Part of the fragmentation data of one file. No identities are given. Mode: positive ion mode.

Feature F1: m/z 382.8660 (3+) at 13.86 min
S (above 50% of base peak)	164.9302 284.8890
M (10-50%)	262.9070 266.8783
W (below 10%)	142.9484 244.8968 346.8445 364.8543

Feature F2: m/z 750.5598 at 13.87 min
S (above 50% of base peak)	88.1121

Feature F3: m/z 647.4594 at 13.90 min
S (above 50% of base peak)	647.4586
W (below 10%)	106.8800 111.9863 265.7972 302.9852 347.1823 441.2958

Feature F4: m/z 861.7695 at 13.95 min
S (above 50% of base peak)	170.7875 190.1187 318.6594 425.3509 562.4906 565.1348 851.2089
M (10-50%)	60.9454 114.0786

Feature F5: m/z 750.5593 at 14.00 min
S (above 50% of base peak)	88.1122

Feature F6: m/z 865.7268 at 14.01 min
S (above 50% of base peak)	865.7198
M (10-50%)	189.6824
W (below 10%)	91.2293 98.2639 222.6544 380.5620 421.9710 552.3235

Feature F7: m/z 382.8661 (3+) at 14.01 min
S (above 50% of base peak)	164.9301 284.8890
M (10-50%)	262.9073 266.8784
W (below 10%)	142.9485 244.8963 346.8466 364.8539

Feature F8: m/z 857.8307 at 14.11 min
S (above 50% of base peak)	101.1078 120.0510 154.1612 167.0596 213.0185 293.9156 315.0615 497.7412 511.5204

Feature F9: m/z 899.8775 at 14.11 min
S (above 50% of base peak)	88.1122
W (below 10%)	575.5015 576.5020 578.5211

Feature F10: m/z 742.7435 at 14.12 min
S (above 50% of base peak)	528.7771 546.7896
M (10-50%)	510.7654 608.7375
W (below 10%)	52.0817 158.1697 178.0123 381.9316 384.6581 450.5469 536.8613

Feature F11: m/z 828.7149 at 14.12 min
S (above 50% of base peak)	569.5439 828.7126
M (10-50%)	523.4726 570.5474
W (below 10%)	174.0802 521.0554 561.3171 572.4681 755.8478

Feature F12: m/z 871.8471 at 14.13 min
S (above 50% of base peak)	72.8950 435.9803 531.3363 667.0182 738.2115

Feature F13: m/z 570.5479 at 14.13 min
S (above 50% of base peak)	570.5459
M (10-50%)	95.0856 225.2206
W (below 10%)	56.0113 71.0857 81.0699 88.1118 89.0599 97.0004 109.1007 115.9097 133.0860 568.0618

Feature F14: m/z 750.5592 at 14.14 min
S (above 50% of base peak)	88.1121
W (below 10%)	732.7523

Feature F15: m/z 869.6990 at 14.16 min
S (above 50% of base peak)	75.9943 169.1712 230.0616 294.9612 330.2456 448.5443 634.5863 744.1238 869.7058

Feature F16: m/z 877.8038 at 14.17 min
S (above 50% of base peak)	577.5109
M (10-50%)	96.0714 102.9547 228.0104 316.2636 380.4047 578.5136 579.2031 585.6666 605.5463 716.3005 738.6860

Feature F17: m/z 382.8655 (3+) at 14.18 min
S (above 50% of base peak)	164.9301 284.8889
M (10-50%)	262.9071 266.8782
W (below 10%)	142.9480 244.8963 346.8452 364.8537 382.8668

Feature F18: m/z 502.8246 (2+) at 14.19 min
S (above 50% of base peak)	284.8891 386.8374 404.8483
M (10-50%)	88.1122 164.9302 266.8779 306.8700 368.8266

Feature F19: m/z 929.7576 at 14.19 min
S (above 50% of base peak)	929.7499
M (10-50%)	301.0735 588.8920 633.7168 663.8770

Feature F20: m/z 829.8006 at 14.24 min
S (above 50% of base peak)	570.5499
M (10-50%)	66.9210 225.2217 523.4721 542.3373

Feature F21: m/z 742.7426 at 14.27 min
S (above 50% of base peak)	528.7764 546.7894
M (10-50%)	426.8282 510.7682 606.6330
W (below 10%)	122.0182 516.1060

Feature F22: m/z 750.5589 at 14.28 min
S (above 50% of base peak)	88.1122

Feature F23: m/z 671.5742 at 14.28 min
S (above 50% of base peak)	303.2282 671.5745
W (below 10%)	123.9415 347.8553 456.5172

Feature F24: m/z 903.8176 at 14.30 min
S (above 50% of base peak)	387.1392 603.5205 715.0483 897.2347
M (10-50%)	108.1057 108.8496

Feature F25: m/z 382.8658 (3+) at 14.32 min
S (above 50% of base peak)	164.9301 284.8889
M (10-50%)	262.9070 266.8784
W (below 10%)	142.9481 244.8963 346.8444 364.8558

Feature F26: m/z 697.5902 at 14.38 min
S (above 50% of base peak)	697.5858
M (10-50%)	116.0758 256.2963 329.2438 386.2005 593.0350

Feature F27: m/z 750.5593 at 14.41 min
S (above 50% of base peak)	88.1122

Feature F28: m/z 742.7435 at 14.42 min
S (above 50% of base peak)	510.7669 528.7788 546.7897
M (10-50%)	426.8270 728.2903
W (below 10%)	59.0494 169.0760 283.1797 297.6780 647.9462

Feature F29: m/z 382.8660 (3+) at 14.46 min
S (above 50% of base peak)	164.9301 284.8889
M (10-50%)	262.9070 266.8783
W (below 10%)	142.9482 244.8966 346.8451 364.8550 382.8641

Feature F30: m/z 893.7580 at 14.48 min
S (above 50% of base peak)	893.7515
M (10-50%)	808.0831
W (below 10%)	88.1121 200.9420 269.8093 380.7386 475.2027 673.4565 816.7427

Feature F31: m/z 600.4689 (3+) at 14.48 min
S (above 50% of base peak)	404.8479 415.2538
M (10-50%)	133.0862 177.1124 386.8384 600.4692
W (below 10%)	164.9300 221.1381 284.8879 385.9157 463.6841 639.5834 1240.4155 1599.2332

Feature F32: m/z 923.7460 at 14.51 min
S (above 50% of base peak)	88.1122 328.3913 923.7546
M (10-50%)	89.9385

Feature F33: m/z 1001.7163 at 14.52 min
S (above 50% of base peak)	142.9483
M (10-50%)	881.7587
W (below 10%)	235.8571 714.0712

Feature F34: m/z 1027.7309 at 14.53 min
S (above 50% of base peak)	142.9482 907.7700
W (below 10%)	74.0749 82.1152 432.2557 504.7683 580.0654 625.5136 791.7701

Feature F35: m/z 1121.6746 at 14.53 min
S (above 50% of base peak)	164.9302 262.9073
M (10-50%)	244.8965 881.7591
W (below 10%)	87.9790 136.8922 253.9053 344.2304 773.2108 777.1599 894.3702

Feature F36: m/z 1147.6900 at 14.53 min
S (above 50% of base peak)	164.9302 262.9075
M (10-50%)	244.8974 907.7656
W (below 10%)	136.9132 197.7753 287.3524 685.3313

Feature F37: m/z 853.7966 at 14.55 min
S (above 50% of base peak)	553.5083 554.5141 579.5253 580.5298
M (10-50%)	551.4943 552.5027 578.5189
W (below 10%)	71.0858 111.1468 338.8289 416.2489 445.1974 663.5991

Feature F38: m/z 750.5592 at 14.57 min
S (above 50% of base peak)	88.1122

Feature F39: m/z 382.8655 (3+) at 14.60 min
S (above 50% of base peak)	164.9301 284.8889
M (10-50%)	262.9068 266.8784
W (below 10%)	142.9482 244.8970 346.8466 364.8539

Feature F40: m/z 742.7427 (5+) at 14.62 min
S (above 50% of base peak)	528.7783 546.7889
M (10-50%)	626.7618 644.7640
W (below 10%)	510.7686 608.7462

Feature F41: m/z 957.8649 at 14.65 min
S (above 50% of base peak)	67.0430 179.1560 197.8606 542.8444 544.8168 658.5771 945.2368

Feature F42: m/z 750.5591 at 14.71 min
S (above 50% of base peak)	88.1122

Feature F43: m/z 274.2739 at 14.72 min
S (above 50% of base peak)	274.2743

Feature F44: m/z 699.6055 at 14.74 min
S (above 50% of base peak)	331.2620 699.6046
M (10-50%)	405.7035 484.5481
W (below 10%)	55.9798

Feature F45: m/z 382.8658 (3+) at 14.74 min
S (above 50% of base peak)	164.9302 284.8890
M (10-50%)	262.9071 266.8784
W (below 10%)	142.9483 244.8966 346.8453 364.8554

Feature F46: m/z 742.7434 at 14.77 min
S (above 50% of base peak)	510.7691 528.7779 546.7893
M (10-50%)	426.8330
W (below 10%)	119.9620 159.9242 220.0130 350.9967 375.4174 562.5579

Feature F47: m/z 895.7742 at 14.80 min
S (above 50% of base peak)	895.7813
M (10-50%)	66.9356 95.9438 123.0782 144.8629 235.1106 309.3857 344.0230 344.3197 413.4765 485.9509 504.2690 613.5190

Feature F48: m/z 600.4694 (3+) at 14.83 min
S (above 50% of base peak)	404.8482 415.2536
M (10-50%)	133.0862 177.1122 386.8390
W (below 10%)	360.8481 368.8272 416.1691 417.0469 600.4719 731.0298 753.1965 836.5760 1106.2194

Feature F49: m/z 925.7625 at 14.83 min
S (above 50% of base peak)	64.5721 104.7506 107.9454 224.5520 925.7709

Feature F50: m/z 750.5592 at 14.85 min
S (above 50% of base peak)	88.1122

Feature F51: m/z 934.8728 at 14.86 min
S (above 50% of base peak)	74.0965
M (10-50%)	68.0571 99.9530 153.1945 552.3422 572.3502 653.5464

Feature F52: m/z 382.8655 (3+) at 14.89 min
S (above 50% of base peak)	164.9301 284.8890
M (10-50%)	262.9070 266.8783
W (below 10%)	142.9484 244.8966 346.8443 364.8544

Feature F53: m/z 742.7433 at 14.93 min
S (above 50% of base peak)	510.7661 528.7786 546.7879
M (10-50%)	426.8301
W (below 10%)	51.9167 53.9224 234.1562 272.2376 492.7598

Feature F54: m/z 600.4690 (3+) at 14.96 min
S (above 50% of base peak)	404.8475
M (10-50%)	133.0860 177.1117 386.8382 415.2548 600.4714
W (below 10%)	284.8878 339.8517 607.2842 636.8372 941.2076 956.6357 1029.5560 1295.2675

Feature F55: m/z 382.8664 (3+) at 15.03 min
S (above 50% of base peak)	164.9302 284.8890
M (10-50%)	262.9071 266.8784
W (below 10%)	142.9482 244.8965 346.8447 364.8546

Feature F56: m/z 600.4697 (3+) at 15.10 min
S (above 50% of base peak)	404.8484
M (10-50%)	133.0860 177.1121 386.8377 415.2540 600.4717
W (below 10%)	164.9296 284.8898 371.2274 415.3012 1032.6335

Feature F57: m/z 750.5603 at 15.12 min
S (above 50% of base peak)	88.1122
W (below 10%)	85.0384 360.0181 529.8063

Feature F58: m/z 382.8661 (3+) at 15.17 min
S (above 50% of base peak)	164.9302 284.8890
M (10-50%)	262.9068 266.8784
W (below 10%)	142.9482 244.8961 346.8445 364.8567

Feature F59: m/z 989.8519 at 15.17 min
S (above 50% of base peak)	989.8593
W (below 10%)	78.9995 125.0009 804.9843

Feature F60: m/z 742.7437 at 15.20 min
S (above 50% of base peak)	528.7791 546.7877
M (10-50%)	408.8161 426.8293 510.7684
W (below 10%)	56.0025 59.0496 142.9483

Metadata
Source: Homo sapiens
Acquired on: Thermo Q Exactive Orbitrap
Preparation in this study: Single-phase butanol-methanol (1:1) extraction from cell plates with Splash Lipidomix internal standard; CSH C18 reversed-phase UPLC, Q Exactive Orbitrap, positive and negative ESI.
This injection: strain: LNCaP AI; method: positive polarity, reversed-phase C18; material: LNCaP AI cells; extract: butanol-methanol (1:1); chromatography: Reversed phase; Acquity CSH C18 (100 x 2.1mm, 1.7um)
Study: THEM6-mediated lipid remodelling sustains stress resistance in cancer
